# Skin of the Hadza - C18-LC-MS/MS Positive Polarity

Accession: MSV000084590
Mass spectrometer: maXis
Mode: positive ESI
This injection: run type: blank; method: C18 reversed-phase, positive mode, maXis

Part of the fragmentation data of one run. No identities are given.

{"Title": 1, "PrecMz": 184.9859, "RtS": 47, "mzs": [84.9604,117.9766,125.9832,127.9756,141.0000,142.9590,143.9972,161.9705,162.9048,167.9809], "intensities": [61,50,52,96,53,75,94,100,54,58]}

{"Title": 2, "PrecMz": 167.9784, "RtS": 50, "mzs": [84.9583,102.9687,116.9622,129.0242,139.0515,143.9756,144.9629,149.9641,165.9905,167.9785], "intensities": [37,36,35,43,40,37,51,86,38,100]}

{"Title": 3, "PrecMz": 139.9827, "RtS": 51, "mzs": [82.0249,98.9554,108.9620,113.9626,115.9703,116.9659,121.9762,127.9895,131.9743,139.9816], "intensities": [23,8,11,10,12,37,17,12,7,100]}

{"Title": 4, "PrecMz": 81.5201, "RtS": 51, "mzs": [79.0143], "intensities": [100]}

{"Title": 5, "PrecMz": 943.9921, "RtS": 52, "mzs": [382.8972,443.1627,713.0334,764.7230,765.9165,776.0078,804.2739,838.3102,848.7039,873.3281], "intensities": [66,100,68,100,98,88,78,66,80,76]}

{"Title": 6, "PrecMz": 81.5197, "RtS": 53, "mzs": [79.0212], "intensities": [100]}

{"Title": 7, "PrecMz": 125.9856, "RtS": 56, "mzs": [82.9861,84.9585,98.9965,124.0562], "intensities": [38,100,92,98]}

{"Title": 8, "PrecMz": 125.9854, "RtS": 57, "mzs": [84.9579,91.0083,98.1024,106.9441,106.9956,107.9499,112.0219,114.0257,124.0541,125.9881], "intensities": [88,62,70,48,71,60,79,100,66,56]}

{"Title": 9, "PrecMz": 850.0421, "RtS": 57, "mzs": [215.9767,274.9789,319.9385,342.7531,452.9492,501.8378,568.1926,583.9730,663.7434,807.9897], "intensities": [31,28,52,33,41,41,32,29,29,100]}

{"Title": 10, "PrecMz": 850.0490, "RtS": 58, "mzs": [258.9658,349.1806,580.2705,583.8007,670.8007,755.5444,808.0038,808.1832,808.9690,850.0370], "intensities": [28,23,47,23,24,23,100,30,25,58]}

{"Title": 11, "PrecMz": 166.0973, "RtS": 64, "mzs": [84.9601,125.9866,126.0287,137.9888,141.9811,144.9957,149.9664,150.0108,153.9693,166.0992], "intensities": [90,70,86,66,91,70,87,68,69,100]}

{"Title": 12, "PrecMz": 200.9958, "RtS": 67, "mzs": [114.9685,133.9916,159.9667,162.0028,176.9785,177.9801,178.9781,180.0169,183.1084,191.0238], "intensities": [46,48,94,72,58,100,52,62,52,44]}

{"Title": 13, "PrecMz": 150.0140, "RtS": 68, "mzs": [84.9576,97.9904,110.0090,128.0026,128.0183,132.0033,140.9965,142.0206,150.0147], "intensities": [27,12,69,29,17,46,24,6,100]}

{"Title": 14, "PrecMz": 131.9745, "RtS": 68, "mzs": [91.0256,95.0507,109.0331,111.0395,113.9431,113.9622,124.9661,131.9729], "intensities": [44,50,49,53,28,100,44,84]}

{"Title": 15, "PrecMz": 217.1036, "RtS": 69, "mzs": [98.9808,151.9770,154.1465,171.0533,179.9818,194.9474,194.9869,200.9734,215.0448,217.1059], "intensities": [39,40,33,36,34,100,37,39,47,71]}

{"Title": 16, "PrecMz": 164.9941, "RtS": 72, "mzs": [84.9572,86.0588,100.9328,114.9683,122.9781,124.0918,125.9815,139.9831,141.9802,151.9893], "intensities": [83,74,89,46,100,82,63,72,55,78]}

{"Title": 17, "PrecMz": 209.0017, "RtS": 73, "mzs": [113.9642,132.0057,143.9557,150.0664,168.9484,175.0923,180.0192,180.9353,182.9682,185.9896], "intensities": [49,50,52,56,51,51,56,49,55,100]}

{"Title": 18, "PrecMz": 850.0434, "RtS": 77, "mzs": [155.0143,210.9710,280.9990,339.9399,343.9288,348.9764,642.8240,713.2223,808.0035,850.0385], "intensities": [44,53,44,43,50,43,41,73,100,39]}

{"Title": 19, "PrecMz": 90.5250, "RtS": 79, "mzs": [79.0170,88.0225], "intensities": [52,100]}

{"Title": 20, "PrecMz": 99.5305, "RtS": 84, "mzs": [79.0141,87.0022,88.0246,97.0266,97.9865], "intensities": [47,36,100,27,28]}

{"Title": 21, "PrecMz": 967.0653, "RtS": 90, "mzs": [236.9563,259.9717,415.3891,565.9498,677.9781,694.2887,790.9726,801.1177,922.0127,923.0356], "intensities": [23,32,23,22,21,23,21,21,100,43]}

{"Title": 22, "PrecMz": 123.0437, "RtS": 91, "mzs": [79.0160,87.9935,88.0234,88.9885,91.0275,97.0251,100.0316,102.0349,111.0416,123.0422], "intensities": [67,17,84,33,47,100,29,36,73,34]}

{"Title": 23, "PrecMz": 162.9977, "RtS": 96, "mzs": [84.9656,120.0783,121.9703,125.9851,126.9608,139.9796,140.9821,143.9914,144.0153,163.0009], "intensities": [36,21,49,48,28,100,24,15,26,19]}

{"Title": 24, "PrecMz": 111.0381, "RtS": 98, "mzs": [77.9974,87.0035,88.0212,89.0595,97.0273,99.0137,102.0845,109.0184,109.0412], "intensities": [57,90,100,57,82,99,35,86,64]}

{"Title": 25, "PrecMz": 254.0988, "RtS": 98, "mzs": [93.0702,172.0918,173.0978,206.9528,211.9507,212.0144,237.1295,239.1479,242.9145,254.0992], "intensities": [41,66,43,59,45,44,34,74,68,100]}

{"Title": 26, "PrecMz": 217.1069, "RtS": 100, "mzs": [113.9622,126.9565,131.0869,176.9383,178.0402,189.0311,194.9448,199.1289,209.0235,217.1039], "intensities": [9,2,15,5,3,15,18,14,13,100]}

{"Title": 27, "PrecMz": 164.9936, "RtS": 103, "mzs": [106.0232,123.9614,124.0831,125.9839,140.9855,141.9783,142.9700,143.9989,152.9838,161.0022], "intensities": [42,51,97,40,61,100,37,47,51,58]}

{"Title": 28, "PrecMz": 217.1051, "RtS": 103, "mzs": [87.0411,159.9670,176.9436,194.9456,195.0210,195.9407,201.0893,207.0535,212.9482,217.1060], "intensities": [57,40,55,57,43,25,36,55,36,100]}

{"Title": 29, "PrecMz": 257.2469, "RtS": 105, "mzs": [133.0910,137.9583,179.0127,186.9704,200.0476,215.8332,219.9359,235.0200,239.1496,257.2478], "intensities": [46,63,49,56,83,46,47,55,100,48]}

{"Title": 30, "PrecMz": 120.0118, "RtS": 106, "mzs": [84.9598,87.1026,88.0217,97.8727,97.9911,106.0325,113.8523,113.9669,120.0136], "intensities": [50,31,100,15,49,97,4,46,27]}

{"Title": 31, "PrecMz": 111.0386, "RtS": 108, "mzs": [79.0147,87.0004,88.0239,89.0223,90.0117,96.0056,97.0250,99.0125,100.0341,106.0335], "intensities": [100,97,55,38,41,97,61,92,40,60]}

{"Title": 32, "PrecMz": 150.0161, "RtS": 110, "mzs": [86.9520,89.9380,89.9625,110.0047,128.0722,128.9625,131.9996,133.9684,146.0338], "intensities": [48,39,14,62,8,55,100,65,94]}

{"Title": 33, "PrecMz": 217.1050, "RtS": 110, "mzs": [87.0429,158.9224,162.0081,175.9557,176.0085,176.9329,193.9445,194.9898,212.9508,217.1044], "intensities": [27,33,39,27,47,32,33,34,35,100]}

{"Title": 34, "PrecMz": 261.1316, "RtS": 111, "mzs": [109.0290,143.9955,153.9419,159.9619,174.9957,179.0072,203.0380,204.0263,217.1377,261.1287], "intensities": [49,37,43,40,38,40,64,43,41,100]}

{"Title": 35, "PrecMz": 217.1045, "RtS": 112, "mzs": [93.0704,103.8561,131.9739,144.9571,159.9820,161.9723,174.9972,193.0045,198.0474,217.1062], "intensities": [34,35,30,28,29,30,28,39,31,100]}

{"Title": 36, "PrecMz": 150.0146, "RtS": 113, "mzs": [80.9433,84.9568,99.0086,108.9771,118.9808,132.0027,132.0310,133.0060,141.9756,150.0130], "intensities": [50,59,51,58,57,55,53,49,72,100]}

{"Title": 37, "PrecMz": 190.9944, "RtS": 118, "mzs": [125.9939,130.0859,139.9821,144.9933,154.9713,161.0630,166.9649,167.9775,168.9784,176.9863], "intensities": [19,35,39,13,16,14,14,100,17,15]}

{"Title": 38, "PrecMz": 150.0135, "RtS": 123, "mzs": [87.0449,89.0590,105.9721,116.0005,131.0097,131.9535,132.0029,132.0243,148.0139,150.0155], "intensities": [100,74,50,39,55,55,76,36,68,25]}

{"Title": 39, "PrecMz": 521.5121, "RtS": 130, "mzs": [346.9218,348.8983,435.3442,435.8961,489.4936,498.4922,499.0010,501.7227,503.8938,509.9817], "intensities": [40,44,40,39,44,100,40,43,50,52]}

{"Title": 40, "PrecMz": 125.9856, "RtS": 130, "mzs": [84.9579,102.9725,103.0249,115.0259,116.9659,124.0343,124.0874,125.9883], "intensities": [100,53,49,58,67,57,52,43]}

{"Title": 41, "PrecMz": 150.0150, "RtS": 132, "mzs": [86.9540,88.0122,108.9876,113.9688,117.9552,122.0167,126.9970,132.0016,146.0341,150.0147], "intensities": [42,41,28,43,31,30,29,30,32,100]}

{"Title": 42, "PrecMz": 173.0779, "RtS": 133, "mzs": [84.9577,104.0042,114.0877,114.9707,132.0036,132.9878,133.9281,150.0148,150.0399,173.0761], "intensities": [21,21,32,31,57,16,30,48,32,100]}

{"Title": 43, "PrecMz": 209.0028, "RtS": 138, "mzs": [120.9801,138.9994,145.0075,167.9810,176.9808,185.9871,186.9944,191.0265,193.1123,204.0208], "intensities": [57,35,33,100,33,92,34,38,38,43]}

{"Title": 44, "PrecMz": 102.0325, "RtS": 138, "mzs": [79.0149,84.9565,85.0567,88.0217,88.1166,91.0237,97.0273,100.0301,100.0838], "intensities": [38,15,8,100,2,9,15,20,3]}

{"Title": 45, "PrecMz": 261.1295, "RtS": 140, "mzs": [162.0102,178.9965,215.0275,218.9637,238.1327,238.9741,239.9833,242.1224,243.1444,261.1313], "intensities": [19,17,17,18,20,17,29,17,17,100]}

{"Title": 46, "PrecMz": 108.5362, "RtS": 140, "mzs": [79.0124,86.0018,87.0060,88.0215,96.0147,97.0168,97.9964,106.0294], "intensities": [52,52,47,100,50,50,41,50]}

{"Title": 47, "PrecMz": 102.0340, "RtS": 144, "mzs": [75.0086,79.0175,84.9587,88.0232,97.0291,98.0321,100.0284], "intensities": [18,53,20,100,23,21,8]}

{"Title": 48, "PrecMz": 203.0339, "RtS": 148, "mzs": [84.9597,97.9932,121.9709,143.9959,148.0209,162.0029,176.0171,178.9572,179.1142,180.0173], "intensities": [100,55,48,74,60,46,41,43,59,92]}

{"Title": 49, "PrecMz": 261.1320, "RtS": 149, "mzs": [125.0532,140.9994,157.0264,170.0104,190.9474,203.0396,222.0319,232.9768,242.0120,261.1337], "intensities": [48,51,44,48,43,86,43,50,44,100]}

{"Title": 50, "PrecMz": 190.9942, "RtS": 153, "mzs": [98.9593,106.9754,121.9707,139.9799,146.0269,148.9688,149.9699,166.9812,167.9780,174.0100], "intensities": [11,12,10,18,9,10,10,14,100,11]}

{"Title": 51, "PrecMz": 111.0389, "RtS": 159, "mzs": [87.0019,88.0222,96.0085,97.0251,97.0614,98.9846,99.0106,101.0465,108.0117,109.0245], "intensities": [51,40,50,55,27,42,100,35,25,55]}

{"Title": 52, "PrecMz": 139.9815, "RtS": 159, "mzs": [82.0253,97.0262,98.9549,100.0258,115.9765,116.9669,119.9758,121.9653,138.0185,139.9823], "intensities": [57,30,33,31,22,31,28,32,30,100]}

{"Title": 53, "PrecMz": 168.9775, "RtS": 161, "mzs": [98.9569,111.0497,126.9539,128.0180,128.9871,138.9498,139.9903,144.9611,149.9647,151.0887], "intensities": [57,72,41,66,38,57,62,100,52,78]}

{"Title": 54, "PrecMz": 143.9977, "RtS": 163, "mzs": [84.9631,89.0562,99.0435,102.0127,103.0515,117.9683,122.0182,125.9817,126.0266,133.0316], "intensities": [47,42,43,75,49,46,100,40,46,58]}

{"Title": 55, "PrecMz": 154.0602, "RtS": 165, "mzs": [99.0009,109.0438,111.0398,113.9647,116.9641,118.0417,127.0348,136.0596,141.0548,154.0603], "intensities": [17,16,27,22,21,26,24,18,29,100]}

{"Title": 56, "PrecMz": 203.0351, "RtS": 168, "mzs": [84.9613,138.9830,143.9948,162.0082,162.9984,177.9713,178.9746,179.0285,180.0278,185.0180], "intensities": [34,44,100,53,32,30,41,41,56,35]}

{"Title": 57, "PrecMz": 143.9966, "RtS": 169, "mzs": [82.9357,88.0197,104.0057,121.9684,122.0343,124.0478,125.0330,125.9908,126.9970,143.9966], "intensities": [89,98,88,100,86,59,80,81,94,70]}

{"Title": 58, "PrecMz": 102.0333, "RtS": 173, "mzs": [79.0171,88.0221,88.1168,89.0074,91.0264,97.0278,100.0323], "intensities": [100,50,4,4,12,23,20]}

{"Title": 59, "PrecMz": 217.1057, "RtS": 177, "mzs": [146.0742,177.9149,179.0278,193.0010,193.9478,194.9452,194.9628,195.0309,201.0236,217.1043], "intensities": [22,18,20,24,19,18,26,19,26,100]}

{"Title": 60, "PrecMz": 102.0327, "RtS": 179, "mzs": [79.0165,87.1001,88.0216,91.0252,95.0310,97.0292,100.0277], "intensities": [52,4,100,45,51,55,44]}
